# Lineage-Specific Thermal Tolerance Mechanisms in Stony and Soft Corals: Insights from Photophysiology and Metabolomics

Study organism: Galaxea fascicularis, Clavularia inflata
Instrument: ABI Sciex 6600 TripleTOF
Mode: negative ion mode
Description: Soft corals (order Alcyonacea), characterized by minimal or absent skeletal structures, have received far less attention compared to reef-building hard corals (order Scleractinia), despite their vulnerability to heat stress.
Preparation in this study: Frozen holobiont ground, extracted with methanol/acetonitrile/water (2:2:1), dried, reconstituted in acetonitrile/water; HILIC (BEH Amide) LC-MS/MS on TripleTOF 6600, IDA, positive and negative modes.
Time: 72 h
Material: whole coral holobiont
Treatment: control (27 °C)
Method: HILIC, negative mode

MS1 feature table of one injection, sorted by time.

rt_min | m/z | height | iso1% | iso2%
1.05 | 857.6021 | 8.5e3 | - | -
1.05 | 856.6225 | 7.8e3 | - | -
1.05 | 816.5694 | 6.2e3 | 52 | -
1.05 | 603.4394 | 5.5e3 | 36 | -
1.05 | 129.0556 | 5.5e3 | - | -
1.05 | 169.1227 | 4.5e3 | - | -
1.05 | 265.1785 | 4.1e3 | - | -
1.05 | 859.6081 | 4.1e3 | - | -
1.05 | 233.9898 | 4.0e3 | - | -
1.05 | 776.5620 | 3.2e3 | - | -
1.05 | 273.0638 | 3.1e3 | - | -
1.05 | 177.0919 | 2.9e3 | - | -
1.05 | 342.2158 | 2.6e3 | - | -
1.05 | 629.4524 | 2.3e3 | - | -
1.07 | 293.1757 | 1.0e4 | - | -
1.07 | 182.9980 | 9.2e3 | - | -
1.07 | 269.2111 | 8.1e3 | - | -
1.07 | 230.0236 | 7.7e3 | - | -
1.07 | 806.5711 | 4.0e3 | - | -
1.07 | 373.2353 | 3.6e3 | - | -
1.07 | 485.2747 | 3.4e3 | - | -
1.07 | 207.0434 | 3.0e3 | - | -
1.07 | 421.1897 | 2.8e3 | - | -
1.07 | 873.6394 | 2.8e3 | - | -
1.08 | 782.6114 | 1.4e4 | 43 | -
1.08 | 810.6440 | 1.2e4 | 35 | -
1.08 | 818.5830 | 1.1e4 | - | -
1.08 | 808.6248 | 7.6e3 | 37 | -
1.08 | 172.9912 | 6.4e3 | - | -
1.08 | 844.6024 | 6.1e3 | - | -
1.08 | 796.6270 | 5.5e3 | - | -
1.08 | 96.9600 | 4.6e3 | - | -
1.08 | 282.1014 | 4.2e3 | - | -
1.08 | 259.0121 | 4.2e3 | - | -
1.08 | 852.6091 | 4.1e3 | - | -
1.08 | 794.6065 | 2.9e3 | - | -
1.09 | 383.2776 | 2.6e4 | 29 | -
1.09 | 251.1278 | 1.6e4 | - | -
1.09 | 837.4807 | 6.8e3 | - | -
1.09 | 596.4414 | 6.6e3 | - | -
